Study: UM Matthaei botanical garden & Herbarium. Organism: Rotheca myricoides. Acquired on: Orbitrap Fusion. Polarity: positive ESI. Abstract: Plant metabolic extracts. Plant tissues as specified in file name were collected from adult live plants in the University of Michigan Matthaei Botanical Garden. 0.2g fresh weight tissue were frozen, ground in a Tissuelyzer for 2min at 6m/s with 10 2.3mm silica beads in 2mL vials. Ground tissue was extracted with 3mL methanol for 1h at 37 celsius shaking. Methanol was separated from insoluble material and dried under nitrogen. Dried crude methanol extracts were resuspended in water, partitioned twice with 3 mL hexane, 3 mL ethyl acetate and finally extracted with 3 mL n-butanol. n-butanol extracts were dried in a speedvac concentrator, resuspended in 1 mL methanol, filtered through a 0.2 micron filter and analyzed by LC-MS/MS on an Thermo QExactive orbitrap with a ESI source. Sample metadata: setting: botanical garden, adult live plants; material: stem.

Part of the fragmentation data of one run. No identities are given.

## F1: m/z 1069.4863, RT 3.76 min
84.0811 3
112.1122 5
118.0580 3
129.1390 11
147.0440 45
165.0901 3
204.1021 5
318.2166 9
333.2279 13
422.2504 4
453.2857 100
563.3234 4
1007.3181 3
1069.4855 74

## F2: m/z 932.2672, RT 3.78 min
88.0219 21
116.0530 100
163.0383 7
220.8964 4
307.9863 4
330.0821 18
399.8952 6
528.7739 6
627.2291 6
631.7204 5
654.1652 34
786.2093 6
800.2246 15
932.2661 8

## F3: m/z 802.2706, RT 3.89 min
125.0596 2
151.0391 8
153.0545 18
163.0389 97
165.0549 4
167.0699 9
181.0488 3
183.0651 100
307.0821 3
325.0914 73
407.7432 2
431.3655 2
507.1483 10
676.9183 2

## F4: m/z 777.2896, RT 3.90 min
129.0542 7
163.0388 100
164.0422 51
165.0439 20
235.0547 6
325.0933 26
326.0947 39
327.0963 30
328.0983 17
535.1134 5
649.1438 19
650.1447 14
651.1419 6
704.2065 5

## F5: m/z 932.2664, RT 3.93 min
71.0498 1
85.0288 2
88.0220 24
116.0530 100
129.0550 1
163.0388 5
330.0824 18
654.1663 30
786.2103 6
800.2236 15
932.2681 5

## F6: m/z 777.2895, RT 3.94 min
129.0542 6
163.0388 100
164.0422 51
165.0440 18
235.0542 6
325.0922 33
326.0952 37
327.0968 35
328.0997 17
535.1122 5
649.1459 15
650.1461 12
703.7016 7
704.2052 7

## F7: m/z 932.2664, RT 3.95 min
85.0290 2
88.0220 27
116.0530 100
163.0386 5
325.0930 1
330.0826 19
383.0825 1
654.1663 31
786.2111 5
800.2236 20
932.2668 6

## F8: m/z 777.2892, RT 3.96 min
129.0541 6
163.0388 100
164.0421 54
165.0438 19
235.0546 5
325.0921 35
326.0952 41
327.0972 33
328.0996 17
649.1447 18
650.1484 16
651.1481 6
704.2057 5
749.2272 5

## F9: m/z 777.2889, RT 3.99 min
129.0541 6
163.0388 100
164.0421 51
165.0441 21
166.0464 7
235.0543 5
325.0919 35
326.0952 39
327.0966 37
328.0996 18
535.1127 5
649.1400 15
650.1497 13
651.1501 4

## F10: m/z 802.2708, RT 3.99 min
85.0289 1
97.0287 2
111.0439 2
151.0388 8
153.0545 11
163.0388 83
165.0545 4
167.0701 11
181.0494 3
183.0651 100
307.0819 1
325.0916 36
507.1510 4

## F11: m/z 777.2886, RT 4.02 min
129.0541 6
163.0388 100
164.0422 49
165.0438 19
325.0918 32
326.0950 37
327.0964 27
328.0992 19
535.1144 5
649.1438 15
650.1477 12
651.1434 8
703.6974 4
704.2044 5

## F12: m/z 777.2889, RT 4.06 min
129.0542 6
163.0387 100
164.0421 49
165.0441 18
166.0463 5
235.0539 7
325.0922 29
326.0944 37
327.0972 33
328.0984 17
649.1429 13
650.1483 14
651.1496 8
703.7029 5

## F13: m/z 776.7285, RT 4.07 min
129.0546 5
163.0388 100
164.0421 41
165.0438 15
235.0537 4
325.0919 44
326.0947 35
327.0967 27
398.1046 6
535.1083 4
649.1437 18
650.1456 7
703.1990 5
703.6978 5

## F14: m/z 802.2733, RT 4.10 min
111.0437 2
125.0590 1
151.0390 8
153.0546 16
163.0388 83
165.0546 5
167.0701 10
181.0486 3
183.0650 100
307.0804 2
325.0914 58
507.1492 9
635.1988 1
680.4019 1

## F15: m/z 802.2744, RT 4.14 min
111.0442 2
125.0597 2
151.0389 8
153.0545 14
163.0388 83
165.0547 6
167.0701 10
181.0497 3
183.0650 100
307.0793 2
325.0915 58
475.1215 1
489.1369 1
507.1498 9

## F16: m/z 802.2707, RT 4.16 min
111.0440 1
125.0595 2
151.0388 8
153.0544 11
163.0388 100
165.0546 3
167.0699 9
181.0496 3
183.0650 89
309.0967 2
325.0914 78
471.1459 2
475.1232 2
507.1496 10

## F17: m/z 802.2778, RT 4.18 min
97.0288 2
111.0442 2
151.0388 8
153.0545 12
163.0388 76
165.0544 4
167.0701 11
181.0492 3
183.0650 100
307.0817 2
325.0913 32
507.1489 3

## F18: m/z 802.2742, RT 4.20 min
111.0440 2
116.0529 3
151.0385 8
153.0546 10
163.0388 77
165.0549 4
167.0701 11
181.0493 2
183.0650 100
307.0811 1
311.1137 1
325.0916 35
507.1520 3
746.1110 1

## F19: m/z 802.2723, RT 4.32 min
111.0440 2
125.0593 2
151.0389 8
153.0545 11
163.0388 83
165.0546 4
167.0700 14
181.0496 2
183.0650 100
307.0825 1
325.0915 45
475.1246 1
507.1497 12

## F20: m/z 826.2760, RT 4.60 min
163.0390 26
174.9853 3
206.0815 5
224.0915 100
224.1137 5
325.0924 15
413.4187 3
416.4546 3
421.4434 3
438.3581 3
483.2332 3
505.6559 3
548.1780 5
745.9050 3

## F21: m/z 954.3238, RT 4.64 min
83.0498 4
111.0447 7
129.0548 4
163.0388 77
181.0493 100
225.0390 19
249.0765 8
251.0546 14
273.0765 8
291.0861 10
309.0991 3
325.0913 31
327.1070 98
459.1499 7

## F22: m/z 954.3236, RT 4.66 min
83.0495 4
111.0443 6
129.0546 3
163.0388 83
181.0493 100
225.0392 20
249.0757 7
251.0551 12
273.0760 7
291.0861 10
309.0965 4
325.0915 30
327.1070 100
459.1488 8

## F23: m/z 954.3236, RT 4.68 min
163.0387 80
181.0492 100
225.0386 13
249.0757 7
251.0547 10
273.0751 8
277.0711 7
291.0867 7
313.0901 9
325.0923 26
327.1070 98
626.1884 7
635.5786 7
722.4104 7

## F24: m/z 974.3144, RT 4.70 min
88.0219 28
97.0698 3
116.0530 100
163.0389 5
337.1201 5
337.1547 5
372.1277 14
484.5840 4
696.2143 38
768.0598 4
842.2709 27
974.3117 10

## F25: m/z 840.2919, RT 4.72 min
85.0288 1
163.0388 22
181.0490 1
220.0965 20
238.1071 100
325.0912 14
562.1902 8

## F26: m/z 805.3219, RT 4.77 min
177.0544 100
178.0578 61
179.0595 24
180.0621 5
242.0616 6
339.1078 29
340.1109 36
341.1125 29
342.1165 13
413.1211 4
677.1738 10
678.1777 10
679.1813 6
732.2361 4

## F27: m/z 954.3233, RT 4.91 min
85.0289 6
97.0288 75
163.0388 80
181.0494 100
211.0600 86
221.0808 7
233.0813 5
243.0864 7
249.0751 11
277.0705 64
295.0807 24
313.0920 13
325.0924 20
459.1518 5

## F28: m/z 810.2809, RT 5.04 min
85.0289 2
97.0288 1
163.0388 23
190.0858 2
208.0966 100
325.0915 12
532.1807 6

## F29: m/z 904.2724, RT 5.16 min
71.0498 2
85.0289 3
88.0220 11
97.0286 2
116.0530 100
129.0547 2
163.0388 43
181.0484 1
284.0769 1
302.0875 33
307.0803 1
325.0913 17

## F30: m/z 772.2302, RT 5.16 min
59.9910 2
71.0498 4
85.0289 5
88.0220 11
97.0287 2
116.0529 100
129.0547 2
163.0388 40
181.0491 2
284.0777 1
302.0874 27
307.0806 1
325.0914 13

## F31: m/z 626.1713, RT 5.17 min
59.9910 2
88.0220 10
97.0287 4
116.0530 100
163.0388 35
177.0549 1
181.0496 2
284.0789 1
302.0876 14
307.0804 2
325.0914 13

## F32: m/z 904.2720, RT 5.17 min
71.0497 2
85.0289 4
88.0220 10
97.0287 2
116.0530 100
129.0547 2
163.0388 42
181.0494 2
284.0771 1
302.0876 35
307.0813 1
325.0914 17
434.1297 1

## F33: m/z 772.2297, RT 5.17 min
59.9910 2
71.0498 5
85.0289 5
88.0220 11
97.0288 1
116.0530 100
129.0545 3
163.0388 42
181.0496 1
284.0769 1
302.0875 28
307.0811 2
325.0915 14

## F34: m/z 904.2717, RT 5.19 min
71.0498 2
85.0289 4
88.0220 11
97.0287 3
116.0530 100
129.0547 2
163.0388 41
181.0494 2
284.0771 1
302.0875 36
307.0812 1
325.0914 17

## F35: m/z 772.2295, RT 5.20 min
59.9910 2
71.0498 4
85.0289 5
88.0220 11
97.0286 2
116.0530 100
129.0545 3
163.0388 41
181.0496 2
284.0763 1
302.0877 29
307.0815 1
325.0915 15

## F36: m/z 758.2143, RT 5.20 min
59.9912 1
88.0220 11
97.0292 4
116.0530 100
163.0388 42
246.9730 1
302.0875 27
325.0907 16
448.5266 2

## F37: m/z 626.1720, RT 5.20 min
59.9909 2
88.0220 11
97.0286 3
116.0530 100
148.0250 1
163.0388 33
181.0486 3
302.0874 13
307.0804 2
325.0917 14

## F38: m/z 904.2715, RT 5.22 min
85.0292 4
88.0221 10
97.0290 2
105.0686 1
116.0530 100
129.0553 2
163.0388 46
181.0498 2
271.8028 1
302.0871 36
307.0823 1
325.0916 18
439.9817 1
615.3693 1

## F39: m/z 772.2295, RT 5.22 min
59.9910 2
71.0498 5
85.0289 7
88.0220 10
97.0290 1
116.0530 100
129.0548 2
163.0388 43
181.0500 3
207.0656 2
302.0878 27
307.0793 2
325.0915 15

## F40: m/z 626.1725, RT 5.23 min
88.0221 12
89.1230 4
116.0530 100
142.9789 4
148.1316 4
163.0389 31
177.0558 4
302.0887 14
325.0907 11
548.2779 4
572.2820 4

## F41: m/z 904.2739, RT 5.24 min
85.0294 5
88.0223 9
102.9128 3
116.0531 100
129.0552 4
134.0527 4
163.0389 55
302.0983 37
325.0909 22
626.1904 7

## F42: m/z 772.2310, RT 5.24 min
85.0290 8
88.0218 9
88.9087 4
116.0529 100
129.0544 4
163.0388 44
167.0334 5
230.2117 4
302.0879 32
325.0911 15
363.4318 5
402.7716 6
578.2664 6
686.0524 6

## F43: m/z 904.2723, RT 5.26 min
71.0497 3
85.0289 4
88.0220 10
97.0288 1
116.0530 100
129.0545 1
163.0387 30
302.0876 50
325.0913 8
622.1575 1
638.0428 1
747.3141 1
821.2982 1
834.9274 1

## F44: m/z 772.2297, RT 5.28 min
59.9909 2
71.0498 4
85.0289 5
88.0221 11
116.0530 100
129.0551 2
150.0402 1
163.0388 27
302.0874 38
325.0923 7
337.1524 2
337.1866 2
676.3694 1
745.7289 2

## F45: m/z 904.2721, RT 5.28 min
71.0498 2
85.0290 1
88.0221 10
97.0285 2
116.0530 100
129.0546 2
163.0388 35
302.0875 56
325.0913 9
344.2440 2
362.2535 5
434.1312 2
472.1097 2
626.1655 1

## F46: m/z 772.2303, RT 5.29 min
57.0110 3
88.0218 11
97.0290 4
116.0531 100
141.1829 4
163.0386 33
163.1114 4
250.9709 4
302.0870 37
325.0921 9
472.1085 5
618.4813 4

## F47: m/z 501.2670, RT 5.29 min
95.0858 6
199.0214 6
229.0306 5
229.1962 4
244.8451 5
259.8173 5
261.0584 14
261.1824 43
263.1973 29
279.1931 31
437.2139 77
455.3130 18
469.2331 6
501.2663 100

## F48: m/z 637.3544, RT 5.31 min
85.0291 4
127.0398 2
130.0498 2
238.2528 5
254.2476 5
282.2431 4
300.2532 66
346.2585 74
366.2624 6
412.2700 7
457.2893 2
458.2744 14
475.3013 100
637.3545 6

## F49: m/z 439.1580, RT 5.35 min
177.1636 3
187.1491 2
189.1640 2
191.1048 3
203.1432 6
203.1794 5
240.0075 2
289.0523 3
353.1565 14
393.3141 5
395.1672 88
409.1461 2
421.3082 3
439.1574 100

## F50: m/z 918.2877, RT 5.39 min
69.0342 1
71.0496 3
85.0289 4
88.0219 10
97.0288 2
116.0530 100
129.0549 3
145.0285 1
177.0544 50
195.0656 2
284.0771 2
302.0876 35
321.0986 1
339.1071 23

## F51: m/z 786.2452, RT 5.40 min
59.9910 2
71.0498 2
75.0086 2
85.0288 6
88.0220 14
116.0530 100
129.0547 3
177.0545 48
195.0668 2
263.0598 2
264.8244 1
302.0878 26
339.1069 18
619.6356 1

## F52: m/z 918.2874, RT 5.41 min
85.0289 4
88.0219 10
97.0287 3
115.0394 2
116.0530 100
163.0392 4
177.0544 50
195.0655 2
302.0876 35
339.1083 20
496.8730 2
637.4398 2
705.0098 2
720.1983 3

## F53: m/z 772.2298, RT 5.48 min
59.9910 2
71.0497 2
85.0289 3
88.0220 10
116.0530 100
129.0550 2
163.0388 45
181.0497 3
284.0763 3
302.0876 33
307.0798 1
325.0906 2
530.3438 1
747.1492 1

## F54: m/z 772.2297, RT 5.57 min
59.9910 2
71.0497 4
85.0289 6
88.0220 13
97.0289 1
116.0530 100
129.0546 3
163.0388 42
181.0489 2
284.0774 1
302.0876 27
307.0809 1
325.0916 13

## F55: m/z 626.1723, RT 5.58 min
59.9912 2
88.0221 10
97.0292 5
116.0530 100
163.0389 35
181.0502 2
284.0796 2
302.0877 15
307.0800 2
325.0915 14
337.2036 2
377.0844 2
405.3167 1
469.3285 3

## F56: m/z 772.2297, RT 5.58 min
59.9910 2
71.0498 4
85.0289 6
88.0220 10
97.0286 2
116.0530 100
129.0547 3
163.0388 40
181.0490 2
284.0772 1
302.0876 29
307.0820 2
325.0916 13

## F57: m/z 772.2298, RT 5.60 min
66.0341 2
80.9675 3
85.0291 5
88.0220 12
116.0530 100
129.0548 3
163.0389 43
220.8096 3
302.0879 27
325.0926 15
400.9832 3
699.4683 3
747.2012 6

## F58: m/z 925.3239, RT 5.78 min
85.0289 3
163.0389 28
181.0498 2
206.0816 2
305.1287 10
323.1386 100
325.0914 17
333.1158 3
365.1527 2
455.1823 3
647.2237 27
691.2431 2
779.2697 4
844.8671 3

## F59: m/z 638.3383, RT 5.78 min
254.2479 19
300.2531 100
319.1087 6
346.2577 52
366.2641 8
384.2723 9
391.1138 7
405.7456 7
412.2678 17
430.2789 24
458.2759 9
476.2865 17
489.7711 7
490.4088 7

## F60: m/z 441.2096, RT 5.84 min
81.0710 2
107.9513 2
128.1263 2
193.1203 6
195.1352 19
269.0620 12
271.0772 12
288.0834 2
376.3087 2
441.2089 100

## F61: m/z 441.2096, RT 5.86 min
66.8955 3
193.1197 8
195.1360 10
214.7668 4
256.9387 4
269.0628 4
271.0786 11
337.1784 5
337.2136 7
339.9172 4
441.2086 100

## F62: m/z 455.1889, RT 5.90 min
82.8784 5
267.9936 18
297.0334 14
337.1686 9
337.2061 13
369.1861 13
393.1876 10
398.4560 6
411.1988 66
437.1749 7
455.1858 100

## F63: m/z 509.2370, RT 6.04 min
243.0473 9
245.0625 10
261.1816 10
266.9801 6
272.7818 6
275.2792 5
287.0370 56
289.0530 100
337.2119 5
337.2477 12
465.2455 21
491.2255 12
509.2314 83

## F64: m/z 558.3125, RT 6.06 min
81.0702 3
85.0593 2
117.8913 2
123.1172 3
141.0179 3
219.2107 4
237.2202 4
255.2316 100
283.2265 73
301.2376 12
343.9373 2
347.2413 10
395.2448 3
467.9844 3

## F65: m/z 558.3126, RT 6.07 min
95.0863 4
96.0140 3
124.1520 4
141.0190 3
159.0288 5
255.2316 100
283.2266 71
301.2372 11
347.2428 11
364.9927 4
393.9702 4
430.8325 4
441.2469 4
531.6358 3

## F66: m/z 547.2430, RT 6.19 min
69.0882 7
264.0415 6
337.1975 9
339.1837 8
341.2008 15
357.1949 15
367.1803 7
383.2083 6
385.1905 13
399.2058 8
445.2083 9
462.6745 6
501.2396 7
547.2417 100

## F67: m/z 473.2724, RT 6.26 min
52.9051 2
63.9868 2
64.9317 2
105.0527 2
122.1040 2
180.8375 2
411.2704 18
427.2642 8
455.2613 10
473.2715 100

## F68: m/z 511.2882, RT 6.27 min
82.8771 3
84.9127 4
119.0941 4
261.1818 10
263.1974 25
271.0782 56
273.0942 34
279.1920 4
337.2215 7
337.2753 4
511.2875 100

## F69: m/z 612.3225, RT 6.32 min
81.0703 3
95.0860 2
123.1170 4
137.1323 2
219.2098 2
237.2205 3
255.2315 100
283.2267 2
323.2205 3
337.2181 4
341.2325 6
351.2173 6
369.2267 16
387.2369 16

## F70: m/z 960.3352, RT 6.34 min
82.0751 4
116.0531 19
163.0390 41
172.1152 100
325.0913 12
337.1798 8
337.2188 14
337.2764 4
358.1506 44
745.7980 6
842.6316 6
911.5364 5

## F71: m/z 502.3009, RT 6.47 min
82.8738 6
88.0399 11
130.0862 100
186.8843 6
336.2895 11
337.2543 11
337.2937 9
337.3544 6
352.2872 11
370.2962 8
398.2918 8
430.2484 13
484.2939 15
502.3049 25

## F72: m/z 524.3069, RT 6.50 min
81.0705 3
83.0861 4
97.0287 23
115.0391 5
217.1946 5
235.2048 7
237.2204 4
253.2165 6
255.2317 100
281.2108 9
283.2267 45
299.2212 18
301.2376 4
337.2773 6

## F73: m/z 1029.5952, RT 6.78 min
254.2482 11
300.2533 21
346.2580 11
532.4342 33
550.4490 36
578.4405 100
596.4485 10
606.4456 8
624.4464 82
642.4578 12
667.1879 7
688.4631 37
784.4798 8
918.2480 9

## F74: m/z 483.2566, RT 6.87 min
99.0475 6
102.0142 6
118.9803 6
122.9196 6
169.0006 6
203.0524 7
277.7582 8
321.2026 37
337.2245 15
337.2866 8
397.0361 7
479.8179 6
483.2560 100

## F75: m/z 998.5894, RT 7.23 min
254.2475 21
255.2318 12
282.2431 18
300.2529 100
346.2585 40
518.4574 10
536.4698 18
564.4623 56
582.4730 29
610.4666 40
628.4771 53
656.4691 11
674.4818 36
928.6984 5

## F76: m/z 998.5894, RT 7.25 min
254.2476 21
255.2327 11
282.2424 16
300.2528 100
328.2481 5
346.2580 45
518.4580 10
536.4652 16
564.4624 48
582.4701 25
610.4664 43
628.4770 43
656.4729 9
674.4819 48

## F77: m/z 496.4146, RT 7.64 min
69.0705 2
74.0970 100
81.0703 6
95.0858 3
109.1013 5
135.1167 3
165.0909 39
203.1066 2
203.1792 3
205.1224 9
217.1222 18
231.1377 4
259.1680 2
423.3248 11

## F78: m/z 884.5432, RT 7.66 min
474.2038 3
533.2175 18
534.2257 10
545.2179 34
547.2335 13
548.2357 6
562.2577 7
574.2196 4
605.2385 37
606.2454 29
607.2547 10
608.2578 7
852.5158 6
884.5424 100

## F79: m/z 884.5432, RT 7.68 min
473.1975 4
533.2181 20
534.2261 9
545.2178 37
547.2336 14
548.2367 4
562.2562 6
574.2196 4
605.2385 37
606.2458 31
607.2540 10
608.2568 7
852.5162 7
884.5425 100

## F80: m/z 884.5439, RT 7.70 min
474.2039 3
533.2174 17
534.2242 9
545.2177 32
547.2335 14
548.2360 5
562.2578 6
574.2193 4
605.2385 36
606.2456 28
607.2534 9
608.2580 5
852.5173 6
884.5426 100

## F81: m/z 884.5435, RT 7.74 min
474.2025 3
533.2176 18
534.2250 9
545.2177 36
547.2331 13
548.2378 4
562.2571 7
574.2211 4
605.2390 36
606.2457 29
607.2528 8
608.2567 5
852.5185 7
884.5427 100

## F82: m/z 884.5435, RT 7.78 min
474.2033 3
533.2175 17
534.2258 9
545.2178 31
547.2330 13
548.2372 5
562.2568 8
574.2220 4
605.2388 34
606.2457 28
607.2538 9
608.2589 5
852.5163 7
884.5428 100

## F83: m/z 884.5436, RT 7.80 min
474.2043 4
533.2179 19
534.2263 8
545.2180 35
547.2331 16
548.2369 6
562.2560 6
574.2208 5
605.2392 37
606.2458 32
607.2529 12
608.2579 9
852.5161 7
884.5426 100

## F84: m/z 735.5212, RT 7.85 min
59.0500 8
69.0704 3
86.0967 4
131.1068 5
177.0881 87
184.0731 100
185.0768 12
193.1195 78
207.0983 24
209.1506 3
223.1298 98
239.1614 7
253.1403 24
269.1718 14

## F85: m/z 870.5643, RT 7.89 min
459.2180 3
460.2255 2
492.2504 3
519.2382 10
520.2464 8
531.2383 10
533.2537 6
548.2780 6
591.2593 12
592.2665 27
593.2729 7
594.2786 5
838.5353 3
870.5627 100

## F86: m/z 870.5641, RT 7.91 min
459.2166 4
460.2241 3
492.2503 2
519.2382 10
520.2458 8
531.2382 11
533.2532 6
548.2767 6
591.2596 11
592.2665 29
593.2740 7
594.2787 5
838.5352 3
870.5630 100

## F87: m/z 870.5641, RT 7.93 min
459.2169 3
460.2254 2
492.2520 2
519.2382 10
520.2458 7
531.2389 11
533.2535 6
548.2770 5
591.2601 11
592.2665 26
593.2737 7
594.2780 5
838.5358 3
870.5632 100

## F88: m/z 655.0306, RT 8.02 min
72.0813 2
88.0219 2
116.0530 18
229.9726 12
283.0364 1
358.9794 100

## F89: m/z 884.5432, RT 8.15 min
506.2272 3
533.2178 18
534.2247 10
545.2177 38
547.2330 15
548.2371 5
562.2585 8
574.2195 5
605.2384 37
606.2456 30
607.2537 10
608.2574 6
852.5167 8
884.5421 100

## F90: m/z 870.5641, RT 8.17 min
459.2160 3
492.2516 2
519.2380 11
520.2459 6
531.2379 10
533.2533 6
534.2568 2
548.2777 5
591.2596 12
592.2661 26
593.2735 8
594.2779 5
838.5328 3
870.5624 100

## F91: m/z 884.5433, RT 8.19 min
533.2182 17
534.2247 7
545.2176 32
546.2234 4
547.2332 14
548.2366 6
562.2575 7
574.2187 4
605.2385 35
606.2457 30
607.2535 11
608.2593 7
852.5196 6
884.5424 100
